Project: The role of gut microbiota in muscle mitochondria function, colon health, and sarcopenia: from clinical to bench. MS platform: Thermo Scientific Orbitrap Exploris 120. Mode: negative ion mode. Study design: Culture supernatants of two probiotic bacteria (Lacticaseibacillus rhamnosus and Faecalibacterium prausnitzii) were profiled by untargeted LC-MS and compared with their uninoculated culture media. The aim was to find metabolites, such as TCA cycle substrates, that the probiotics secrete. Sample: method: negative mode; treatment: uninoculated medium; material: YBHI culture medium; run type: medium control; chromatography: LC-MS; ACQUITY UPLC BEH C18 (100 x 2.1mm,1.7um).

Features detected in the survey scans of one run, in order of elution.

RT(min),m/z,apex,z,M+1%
1.97,566.2,4.0e5,-,-
1.97,566.4,3.2e5,-,-
1.97,560.3,2.5e5,-,-
1.97,576.3,1.7e5,-,-
1.98,348.2,3.0e6,1,24
1.98,437.3,3.0e6,1,27
1.98,185.2,2.7e6,-,-
1.98,311.2,2.0e6,-,-
1.98,358.2,1.8e6,1,21
1.98,618.4,1.7e6,1,39
1.98,439.3,1.4e6,1,19
1.98,467.3,1.4e6,1,38
1.98,289.1,1.3e6,-,-
1.98,267.1,1.2e6,-,-
1.98,553.2,1.1e6,-,-
1.98,604.4,1.1e6,1,31
1.98,363.1,9.5e5,-,-
1.98,544.4,8.7e5,1,36
1.98,413.3,7.9e5,-,-
1.98,401.2,7.7e5,-,-
1.98,503.3,7.3e5,-,-
1.98,435.2,6.2e5,-,-
1.98,283.3,6.1e5,-,-
1.98,497.3,5.5e5,-,-
1.98,127.1,4.5e5,-,-
1.98,546.2,4.2e5,-,-
1.98,475.3,3.7e5,-,-
1.98,517.2,3.7e5,1,53
1.98,691.3,3.6e5,-,-
1.98,558.3,3.6e5,-,-
1.98,343.2,3.5e5,-,-
1.98,251.1,3.3e5,-,-
1.98,598.3,3.2e5,-,-
1.98,478.3,3.1e5,-,-
1.98,510.2,2.8e5,-,-
1.98,550.2,2.8e5,-,-
1.98,511.3,2.6e5,-,-
1.98,703.4,2.5e5,-,-
1.98,272.1,2.5e5,-,-
1.98,626.3,2.2e5,-,-
1.98,541.3,1.8e5,-,-
1.98,146.0,1.6e5,-,-
1.99,236.1,1.5e6,-,-
1.99,307.1,1.1e6,-,-
1.99,270.1,4.8e5,-,-
1.99,428.2,4.5e5,-,-
1.99,432.2,3.4e5,-,-
2.00,199.1,2.1e6,-,-
2.00,115.0,1.2e6,-,-
2.00,443.3,8.9e5,-,-
2.00,463.2,6.7e5,-,-
2.00,564.3,5.5e5,1,34
2.00,298.1,5.0e5,-,-
2.00,491.3,4.1e5,-,-
2.00,132.0,2.9e5,-,-
2.00,555.2,2.7e5,-,-
2.00,590.3,1.8e5,-,-
2.02,453.3,2.9e6,1,27
2.02,360.2,2.5e6,-,-
2.02,101.0,1.7e6,-,-
2.02,141.0,1.2e6,-,-
2.02,396.1,1.1e6,1,15
2.02,257.2,9.6e5,-,-
2.02,332.2,7.8e5,-,-
2.02,241.1,6.2e5,-,-
2.02,586.4,5.6e5,-,-
2.02,398.2,4.1e5,-,-
2.02,449.3,3.8e5,-,-
2.02,638.3,3.3e5,-,-
2.02,479.3,3.2e5,-,-
2.02,97.0,2.7e5,-,-
2.02,181.1,2.5e5,-,-
2.02,91.0,1.5e5,-,-
2.03,370.2,1.5e6,-,-
2.03,538.4,1.2e6,-,-
2.03,280.1,1.2e6,-,-
2.03,201.1,8.5e5,-,-
2.03,250.1,6.4e5,-,-
2.03,622.3,2.6e5,-,-
2.03,252.1,2.0e5,-,-
2.04,442.1,2.3e6,-,-
2.04,410.2,1.7e6,-,-
2.04,214.1,1.3e6,-,-
2.04,477.3,1.0e6,-,-
2.04,584.4,8.2e5,-,-
2.04,444.1,7.6e5,-,-
2.04,198.1,7.4e5,-,-
2.04,310.1,4.5e5,-,-
2.04,153.0,4.4e5,-,-
2.04,701.4,4.2e5,-,-
2.04,499.2,3.3e5,-,-
2.04,582.3,2.7e5,-,-
2.04,106.0,2.7e5,-,-
2.04,658.4,2.1e5,-,-
2.04,614.3,2.0e5,-,-
2.04,414.3,1.7e5,-,-
2.05,602.3,1.7e6,1,28
2.05,512.2,1.1e6,1,22
2.05,202.1,8.8e5,-,-
2.05,761.4,6.7e5,-,-
2.05,399.3,6.4e5,-,-
2.05,305.1,6.1e5,-,-
2.05,495.2,6.0e5,-,-
2.05,412.1,5.8e5,-,-
2.05,737.4,5.3e5,1,39
2.05,529.3,4.5e5,1,44
2.05,729.4,4.4e5,1,51
2.05,200.1,3.8e5,-,-
2.05,780.5,3.4e5,-,-
2.05,418.2,3.0e5,-,-
2.05,109.0,2.9e5,-,-
2.05,689.4,2.4e5,-,-
2.05,611.3,1.5e5,-,-
2.06,709.4,2.0e6,1,40
2.06,256.1,8.3e5,-,-
2.06,699.4,7.7e5,-,-
2.06,719.4,4.2e5,-,-
2.06,195.1,3.8e5,-,-
2.06,502.2,2.6e5,-,-
2.06,206.0,2.0e5,-,-
2.06,323.1,1.7e5,-,-
2.07,173.1,9.8e5,-,-
2.07,143.0,7.3e5,-,-
2.07,379.1,3.9e5,-,-
2.07,400.2,2.9e5,-,-
2.07,648.4,2.3e5,1,47
2.08,404.2,1.6e6,1,17
2.08,327.2,8.4e5,-,-
2.08,100.0,5.5e5,-,-
2.08,159.0,4.0e5,-,-
2.08,283.1,3.8e5,-,-
2.08,472.2,3.1e5,-,-
2.08,727.4,2.3e5,-,-
2.08,509.3,1.6e5,-,-
2.08,507.2,1.5e5,-,-
2.09,408.1,2.8e6,-,-
2.09,368.2,1.9e6,1,15
2.09,263.1,1.7e6,1,14
2.09,380.2,4.5e5,-,-
2.09,717.4,4.1e5,1,26
2.09,628.3,3.9e5,1,47
2.09,319.2,3.0e5,-,-
2.09,523.3,2.7e5,-,-
2.09,296.1,2.1e5,-,-
2.09,524.2,1.9e5,-,-
2.09,662.4,1.8e5,-,-
2.09,741.4,1.8e5,-,-
2.09,733.4,1.6e5,-,-
2.09,419.2,1.4e5,-,-
2.09,281.2,1.4e5,-,-
2.10,185.0,1.2e6,-,-
2.10,226.1,5.1e5,-,-
2.10,473.3,5.0e5,1,28
2.10,480.2,4.0e5,-,-
2.10,517.3,3.8e5,-,-
2.10,526.4,3.1e5,-,-
2.10,713.4,2.7e5,-,-
2.10,519.2,2.2e5,1,43
2.12,376.2,1.6e6,-,-
2.12,445.2,1.4e6,1,21
2.12,348.2,1.3e6,1,22
2.12,366.1,9.6e5,-,-
2.12,298.2,8.5e5,-,-
2.12,427.2,7.9e5,-,-
2.12,452.2,6.6e5,-,-
2.12,496.3,4.6e5,-,-
2.12,108.0,4.2e5,-,-
2.12,383.2,4.2e5,-,-
2.12,747.4,3.4e5,1,51
2.12,501.2,2.6e5,-,-
2.12,673.4,2.5e5,-,-
2.12,516.2,2.5e5,-,-
2.12,518.2,2.3e5,-,-
2.12,526.2,2.2e5,-,-
2.12,232.1,2.2e5,-,-
2.12,531.3,2.0e5,-,-
2.12,162.0,2.0e5,-,-
2.12,316.1,1.7e5,-,-
2.12,351.1,1.5e5,-,-
2.13,443.3,1.8e6,-,-
2.13,273.1,1.5e6,1,14
2.13,261.1,1.2e6,-,-
2.13,231.1,6.2e5,-,-
2.13,412.2,5.5e5,-,-
2.13,262.1,3.8e5,-,-
2.13,792.4,3.6e5,1,37
2.13,454.2,3.4e5,-,-
2.13,758.4,3.2e5,-,-
2.13,666.3,3.2e5,1,35
2.13,711.4,2.8e5,-,-
2.13,645.4,2.7e5,1,33
2.13,668.3,2.4e5,-,-
2.13,790.4,2.1e5,-,-
2.14,158.1,2.7e6,-,-
2.14,336.2,1.6e6,1,14
2.14,535.2,1.3e6,1,21
2.14,561.2,1.2e6,1,29
2.14,249.1,1.1e6,-,-
2.14,381.1,8.1e5,1,21
2.14,312.2,6.6e5,-,-
2.14,255.2,6.5e5,-,-
2.14,246.1,3.9e5,-,-
2.14,829.3,3.6e5,-,-
2.14,762.4,3.4e5,-,-
2.14,612.3,3.3e5,1,30
2.14,624.3,2.5e5,1,59
2.14,204.1,2.3e5,-,-
2.14,601.4,2.1e5,-,-
2.14,921.5,2.0e5,-,-
2.14,557.2,1.6e5,-,-
2.15,306.2,2.1e6,1,17
2.15,387.2,9.6e5,-,-
2.15,413.2,6.8e5,1,31
2.15,693.4,5.3e5,1,41
2.15,338.1,5.0e5,-,-
2.15,588.3,4.7e5,-,-
2.15,539.3,4.2e5,1,39
2.15,771.4,2.6e5,1,62
2.15,574.2,2.5e5,-,-
2.15,135.0,2.2e5,-,-
2.15,665.4,2.1e5,-,-
2.15,571.1,2.1e5,-,-
2.15,575.2,1.8e5,-,-
2.15,70.5,1.7e5,-,-
2.16,311.1,1.5e6,-,-
2.16,362.2,1.3e6,1,29
2.16,356.1,9.6e5,1,18
2.16,272.2,7.5e5,-,-
2.16,586.3,5.1e5,-,-
2.16,641.3,3.0e5,-,-
2.17,543.2,1.3e6,1,24
2.17,596.3,9.6e5,1,34
2.17,245.1,7.9e5,-,-
2.17,459.2,5.0e5,1,36
2.17,390.1,4.4e5,-,-
2.17,576.3,3.9e5,1,36
2.17,483.2,3.6e5,-,-
2.17,587.2,3.3e5,-,-
2.17,533.2,2.4e5,-,-
2.17,582.3,2.0e5,-,-
2.17,396.2,1.7e5,-,-
2.17,536.3,1.5e5,-,-
2.18,779.4,1.3e6,1,42
2.18,541.2,1.1e6,1,29
2.18,832.4,6.3e5,-,-
2.18,620.3,6.1e5,-,-
2.18,701.4,6.1e5,1,41
2.18,252.1,4.6e5,-,-
2.18,621.3,4.1e5,-,-
2.18,640.3,4.0e5,-,-
2.18,590.3,3.7e5,-,-
2.18,370.2,3.4e5,-,-
2.18,638.3,3.0e5,-,-
2.18,569.3,2.2e5,-,-
2.18,74.0,2.0e5,-,-
2.19,438.2,2.7e6,-,-
2.19,411.2,1.9e6,-,-
2.19,765.4,1.3e6,1,41
2.19,714.3,1.0e6,-,-
2.19,594.3,9.4e5,-,-
2.19,257.2,6.3e5,-,-
2.19,385.2,4.6e5,-,-
2.19,685.4,4.3e5,1,44
2.19,530.3,3.8e5,-,-
2.19,468.3,2.0e5,-,-
2.19,254.1,1.9e5,-,-
2.19,707.3,1.8e5,-,-
2.19,534.3,1.5e5,-,-
2.20,92.0,2.2e6,-,-
2.20,201.0,1.3e6,-,-
2.20,606.3,1.1e6,1,26
2.20,430.2,5.0e5,-,-
2.20,659.3,4.6e5,1,47
2.20,190.1,4.0e5,-,-
2.20,705.4,3.5e5,1,50
2.21,378.2,2.8e6,1,19
2.21,403.2,1.9e6,-,-
2.21,439.2,1.4e6,1,30
2.21,830.5,1.0e6,1,52
2.21,315.2,8.1e5,-,-
2.21,750.4,8.1e5,1,48
2.21,498.2,7.5e5,-,-
2.21,144.1,6.0e5,-,-
2.21,239.1,4.7e5,-,-
2.21,655.4,3.0e5,-,-
2.21,703.4,2.7e5,-,-
2.21,296.1,2.0e5,-,-
2.23,671.4,1.7e6,1,38
2.23,428.2,5.6e5,-,-
2.23,570.3,4.8e5,-,-
2.23,614.3,3.9e5,-,-
2.23,258.0,3.5e5,-,-
2.23,283.3,3.2e5,-,-
2.23,475.2,2.6e5,-,-
2.23,355.1,2.2e5,-,-
2.23,78.0,1.9e5,-,-
2.24,193.1,2.0e6,-,-
2.24,334.2,1.4e6,-,-
2.24,221.0,1.3e6,-,-
2.24,350.2,1.1e6,1,23
2.24,255.2,5.5e5,-,-
2.24,892.4,5.0e5,-,-
2.24,769.4,3.5e5,-,-
2.24,899.5,3.2e5,-,-
2.24,458.2,3.0e5,-,-
2.24,237.1,2.4e5,-,-
2.24,136.1,2.2e5,-,-
2.25,358.1,3.1e6,1,16
2.25,525.3,1.5e6,1,26
2.25,429.3,1.4e6,-,-
2.25,366.2,1.4e6,-,-
2.25,185.1,1.4e6,-,-
2.25,322.2,1.3e6,-,-
2.25,261.1,1.1e6,-,-
2.25,151.1,7.8e5,-,-
2.25,393.2,7.0e5,-,-
2.25,394.2,6.9e5,-,-
2.25,527.2,6.4e5,-,-
2.25,740.5,5.6e5,-,-
2.25,550.4,5.3e5,-,-
2.25,131.0,5.2e5,-,-
2.25,461.2,4.7e5,-,-
2.25,284.2,4.4e5,-,-
2.25,524.3,3.7e5,-,-
2.25,368.2,3.7e5,-,-
2.25,649.4,3.7e5,-,-
2.25,369.2,3.0e5,-,-
2.25,324.2,3.0e5,-,-
2.25,610.3,2.7e5,1,60
2.25,145.1,2.6e5,-,-
2.25,514.3,2.1e5,-,-
2.25,639.4,1.6e5,-,-
2.26,404.2,2.6e6,-,-
2.26,328.2,2.4e6,-,-
2.26,661.4,1.2e6,-,-
2.26,820.5,1.0e6,1,45
2.26,274.1,6.1e5,-,-
2.26,451.3,5.7e5,-,-
2.26,979.6,5.3e5,1,74
2.26,1000.6,3.0e5,1,84
2.26,353.1,1.7e5,-,-
2.27,222.1,2.6e6,-,-
2.27,528.3,2.4e6,1,29
2.27,207.1,1.8e6,-,-
2.27,651.4,1.0e6,1,45
2.27,457.2,9.4e5,-,-
2.27,646.3,8.0e5,1,27
2.27,518.3,6.8e5,-,-
2.27,464.2,6.8e5,-,-
2.27,600.3,4.8e5,1,41
2.27,713.4,4.8e5,-,-
2.27,516.3,2.4e5,-,-
2.28,449.2,1.9e6,1,24
2.28,521.3,1.4e6,1,29
2.28,277.1,1.3e6,-,-
2.28,501.3,1.1e6,-,-
2.28,304.1,9.4e5,-,-
2.28,208.1,9.1e5,-,-
2.28,505.2,6.8e5,-,-
2.28,323.1,4.5e5,-,-
2.28,96.0,1.7e5,-,-
2.29,397.1,2.7e6,1,17
2.29,507.2,1.6e6,-,-
2.29,150.0,1.5e6,-,-
2.29,184.1,1.5e6,-,-
2.29,469.2,1.2e6,1,30
2.29,804.4,8.9e5,-,-
2.29,667.4,6.5e5,1,29
2.29,645.3,6.5e5,-,-
2.29,582.3,6.5e5,1,32
2.29,568.3,5.9e5,-,-
2.29,418.1,5.9e5,-,-
2.29,546.3,5.0e5,-,-
2.29,263.1,3.9e5,-,-
2.29,496.3,3.5e5,-,-
2.29,253.1,3.1e5,-,-
2.29,357.1,2.4e5,-,-
2.29,375.2,2.3e5,-,-
2.29,95.0,1.6e5,-,-
2.30,298.1,1.2e6,-,-
2.30,629.2,9.9e5,-,-
2.30,540.3,6.2e5,-,-
2.30,306.2,5.8e5,-,-
2.30,183.1,5.8e5,-,-
2.30,542.3,5.1e5,-,-
2.30,422.1,2.4e5,-,-
2.30,121.0,2.3e5,-,-
2.30,82.8,2.2e5,-,-
2.30,687.3,1.8e5,-,-
2.30,440.3,1.7e5,-,-
2.31,455.3,2.5e6,1,26
2.31,508.3,1.6e6,1,27
2.31,289.1,6.9e5,-,-
2.31,550.4,4.4e5,1,52
2.31,349.2,3.5e5,-,-
2.31,218.1,3.2e5,-,-
2.31,395.2,3.0e5,-,-
2.31,98.6,2.5e5,-,-
2.31,335.2,1.6e5,-,-
2.32,243.1,2.7e6,1,14
